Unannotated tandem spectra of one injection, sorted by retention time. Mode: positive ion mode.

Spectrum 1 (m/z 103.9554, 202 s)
0-8%: [60.0815]
33-100%: [62.9297]

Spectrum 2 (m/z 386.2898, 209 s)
0-8%: [137.0082	156.9979	172.9930	178.0348	249.1332	274.1649	290.1593	345.2621	386.2935]
8-33%: [153.0031	155.0188	194.0298	251.1487	267.1435	363.2735]
33-100%: [171.0137]

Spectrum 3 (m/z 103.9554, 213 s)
8-33%: [60.0814]
33-100%: [62.9297]

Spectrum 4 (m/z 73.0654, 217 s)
0-8%: [53.0027	57.0342	58.7708]
8-33%: [55.0550	56.0502]
33-100%: [73.0653]

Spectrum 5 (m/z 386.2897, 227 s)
0-8%: [87.0445	137.0083	156.9975	172.9934	178.0347	249.1318	274.1649	290.1594	345.2624	386.2940]
8-33%: [153.0033	155.0188	194.0299	251.1490	267.1434	363.2735]
33-100%: [171.0137]

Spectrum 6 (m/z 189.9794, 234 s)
0-8%: [105.9538	107.9695	108.0558	146.9803	148.0865	149.0132	149.9974	173.0817	177.0019]
8-33%: [62.9296	64.9278	103.9557	123.9642	125.9799	148.9958	149.0817	167.0063	167.0235]
33-100%: [121.9661	144.9819]

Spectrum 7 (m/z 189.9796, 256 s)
0-8%: [64.9278	67.0296	105.9538	107.9696	108.0557	146.9801	148.0862	149.0129	167.0235	173.0816	177.0020]
8-33%: [62.9297	103.9558	123.9643	125.9799	148.9958	149.0815	167.0064]
33-100%: [121.9662	144.9819]

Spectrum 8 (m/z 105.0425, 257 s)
0-8%: [60.0815	61.0847	62.9535	64.9278	77.9168	79.0547	88.0054	95.0494]
8-33%: [55.0186]
33-100%: [62.9297	64.0188	105.0450]

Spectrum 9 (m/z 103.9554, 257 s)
0-8%: [60.0813	70.9583]
33-100%: [62.9297]

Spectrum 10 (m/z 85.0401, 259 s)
0-8%: [56.0502	57.0454]
33-100%: [58.0658	68.0500	85.0400]

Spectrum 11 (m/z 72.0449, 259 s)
0-8%: [54.0345	56.0500	70.0655]
8-33%: [55.0185]
33-100%: [55.0549	57.0580	72.0449]

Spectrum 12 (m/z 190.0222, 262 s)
0-8%: [67.0297	105.9538	107.9696	108.0559	122.0714	146.9802	148.0869	149.0130]
8-33%: [62.9297	64.9278	103.9558	123.9643	125.9800	148.9958	149.0815	167.0240	177.0021	190.0228]
33-100%: [121.9662	144.9819	167.0067]

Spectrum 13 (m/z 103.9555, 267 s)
0-8%: [103.9557]
8-33%: [60.0815]
33-100%: [62.9297]

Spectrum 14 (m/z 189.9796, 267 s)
0-8%: [67.0297	105.9539	107.9696	108.0560	146.9802	148.0870	149.0131	167.0237	173.0818	177.0021]
8-33%: [62.9297	64.9279	103.9558	123.9643	125.9800	148.9958	149.0817	167.0066]
33-100%: [121.9662	144.9820]

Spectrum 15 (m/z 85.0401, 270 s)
0-8%: [56.0502	57.0453]
8-33%: [58.0658]
33-100%: [68.0501	85.0401]

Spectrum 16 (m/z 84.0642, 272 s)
0-8%: [67.0297]
33-100%: [56.0502	57.0535	84.0642]

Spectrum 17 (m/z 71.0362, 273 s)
0-8%: [59.5555]
8-33%: [56.0501	65.1636]
33-100%: [54.0345]

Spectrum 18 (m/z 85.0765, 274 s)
0-8%: [56.0502	57.0454]
8-33%: [58.0658	68.0500]
33-100%: [85.0764]

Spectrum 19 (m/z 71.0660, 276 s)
0-8%: [53.5004	56.0502	58.6199	62.3887	62.6288	66.1130]
33-100%: [54.0345	71.0690]

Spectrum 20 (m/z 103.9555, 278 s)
0-8%: [60.0814]
33-100%: [62.9297]

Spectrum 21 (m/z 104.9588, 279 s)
0-8%: [54.0345	79.0547	82.0291	95.0494]
8-33%: [55.0185]
33-100%: [62.9297	64.0188]

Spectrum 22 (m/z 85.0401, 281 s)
0-8%: [56.0502]
8-33%: [57.0454]
33-100%: [58.0658	68.0501	85.0401]

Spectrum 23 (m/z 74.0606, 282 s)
0-8%: [57.0342	57.0454	57.0705	58.0659	59.0735]
8-33%: [56.0502]
33-100%: [74.0605]

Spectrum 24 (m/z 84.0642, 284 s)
33-100%: [56.0502	57.0535	84.0641]

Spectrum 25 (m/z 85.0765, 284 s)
0-8%: [57.0454	71.8952]
8-33%: [58.0658	68.0500]
33-100%: [85.0764]

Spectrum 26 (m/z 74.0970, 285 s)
0-8%: [57.0341	57.0705	58.0658]
8-33%: [56.0502]
33-100%: [74.0969]

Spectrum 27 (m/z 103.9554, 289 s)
8-33%: [60.0814]
33-100%: [62.9297]

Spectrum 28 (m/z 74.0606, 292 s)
0-8%: [57.0342	57.0705	58.0658	59.0735]
8-33%: [56.0502]
33-100%: [74.0605]

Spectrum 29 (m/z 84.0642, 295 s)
0-8%: [67.0296	67.0549]
33-100%: [56.0502	57.0535	84.0642]

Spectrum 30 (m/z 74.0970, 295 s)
0-8%: [57.0342	57.0454	57.0706	58.0657]
8-33%: [56.0502]
33-100%: [74.0969]

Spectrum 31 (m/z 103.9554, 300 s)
8-33%: [60.0814]
33-100%: [62.9297]

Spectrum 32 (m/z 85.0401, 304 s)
0-8%: [56.0501]
8-33%: [57.0454]
33-100%: [58.0658	68.0500	85.0400]

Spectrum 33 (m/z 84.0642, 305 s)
0-8%: [67.0296	67.0547]
33-100%: [56.0502	57.0535	84.0641]

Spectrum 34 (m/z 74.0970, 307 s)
0-8%: [57.0342	57.0705	58.0658	59.0736]
8-33%: [56.0502]
33-100%: [74.0969]

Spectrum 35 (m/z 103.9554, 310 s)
8-33%: [60.0815]
33-100%: [62.9297]

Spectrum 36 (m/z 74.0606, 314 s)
0-8%: [57.0341	57.0705	58.0658	59.0736]
8-33%: [56.0501]
33-100%: [74.0605]

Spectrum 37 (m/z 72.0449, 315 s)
0-8%: [53.0392	70.0656]
8-33%: [54.0345	55.0185	56.0501]
33-100%: [55.0549	57.0580	72.0449]

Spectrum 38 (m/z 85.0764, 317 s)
0-8%: [56.0500	57.0454]
8-33%: [58.0658	68.0500]
33-100%: [85.0764]

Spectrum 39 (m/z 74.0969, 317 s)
0-8%: [57.0341	57.0705	58.0658]
8-33%: [56.0502]
33-100%: [74.0969]

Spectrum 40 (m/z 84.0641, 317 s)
0-8%: [67.0296	67.0548]
33-100%: [56.0502	57.0535	84.0641]

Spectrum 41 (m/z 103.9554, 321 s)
0-8%: [60.0814]
33-100%: [62.9297]

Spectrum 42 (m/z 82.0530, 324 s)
0-8%: [56.0502	65.0392	80.0498]
8-33%: [67.0297	67.0422]
33-100%: [54.0345	55.0379	82.0530]

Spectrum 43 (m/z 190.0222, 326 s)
0-8%: [67.0296	108.0558	122.0712	146.9803	149.0130	149.9974	173.0817]
8-33%: [62.9297	64.9278	103.9558	105.9540	107.9695	125.9800	149.0816	167.0239	177.0024	190.0229]
33-100%: [121.9662	123.9643	144.9820	148.9958	167.0068]

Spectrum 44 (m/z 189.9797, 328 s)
0-8%: [67.0296	105.9539	107.9697	108.0559	146.9799	148.0871	149.0129	149.9973	173.0812]
8-33%: [62.9297	64.9279	103.9558	123.9644	125.9800	149.0819	167.0240	177.0025]
33-100%: [121.9662	144.9820	148.9958	167.0068]

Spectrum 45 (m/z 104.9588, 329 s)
0-8%: [60.0813	61.0848]
8-33%: [55.0186]
33-100%: [62.9297	64.0188]

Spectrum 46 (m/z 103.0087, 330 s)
0-8%: [60.0561	75.0938]
8-33%: [58.0658	60.0451	74.0968	75.1003]
33-100%: [59.0610	62.9298	103.0061]

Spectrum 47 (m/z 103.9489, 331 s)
8-33%: [60.0814]
33-100%: [62.9297]

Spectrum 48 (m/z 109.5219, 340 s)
0-8%: [71.0155	71.9406]
8-33%: [74.9980	77.9992	87.0475	96.0094	98.0138]
33-100%: [87.0044]

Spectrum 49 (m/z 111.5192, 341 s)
8-33%: [98.0075]
33-100%: [88.0046	89.0023	97.0098]

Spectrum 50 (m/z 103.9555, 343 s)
8-33%: [58.0658	60.0814]
33-100%: [62.9297]

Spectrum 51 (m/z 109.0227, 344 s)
0-8%: [65.9928	67.0547	67.9247	67.9352	70.9423	84.0032]
8-33%: [71.9407	74.9980	77.0015	89.0086	95.0120]
33-100%: [86.0068	98.0138]

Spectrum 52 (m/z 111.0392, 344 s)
0-8%: [78.9992]
33-100%: [88.0046	97.0098]

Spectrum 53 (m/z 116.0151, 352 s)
0-8%: [57.9355	72.9376	75.0016	88.0759	102.0043]
8-33%: [70.0657	83.9939	92.9484]
33-100%: [74.9380	92.9993]

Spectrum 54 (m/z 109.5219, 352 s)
0-8%: [72.9376	86.0065]
8-33%: [77.9991	96.0096]
33-100%: [87.0044]

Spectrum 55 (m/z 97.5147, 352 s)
8-33%: [56.9428	72.9376]
33-100%: [56.9655]

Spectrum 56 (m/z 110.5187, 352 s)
0-8%: [72.9376]
8-33%: [77.9992	96.0096	97.0097]
33-100%: [87.0044	88.0046]

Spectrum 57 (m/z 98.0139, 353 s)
8-33%: [56.9428	72.9376]
33-100%: [56.9655]

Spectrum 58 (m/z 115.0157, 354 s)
0-8%: [80.0578	91.9484]
8-33%: [69.0704	73.9381	82.9950	90.9479]
33-100%: [72.9376	91.9999]

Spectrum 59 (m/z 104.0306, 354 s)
0-8%: [60.0814	97.0077]
8-33%: [58.0658	60.9583	81.0147]
33-100%: [62.9297]

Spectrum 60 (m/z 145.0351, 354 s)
8-33%: [103.9558]
33-100%: [62.9297	121.9661]

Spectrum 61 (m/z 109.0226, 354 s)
0-8%: [67.9248	70.9423]
8-33%: [77.0015	95.0119	98.0137]
33-100%: [86.0067]

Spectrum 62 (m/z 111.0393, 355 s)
0-8%: [78.9994	87.0042	106.0148]
33-100%: [88.0046	97.0098]

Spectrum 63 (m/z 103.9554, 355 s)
0-8%: [60.0815	90.0201	97.0079]
8-33%: [58.0658	60.9583	81.0148]
33-100%: [62.9297]

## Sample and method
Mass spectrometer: q-exactive plus
Run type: standard
Title: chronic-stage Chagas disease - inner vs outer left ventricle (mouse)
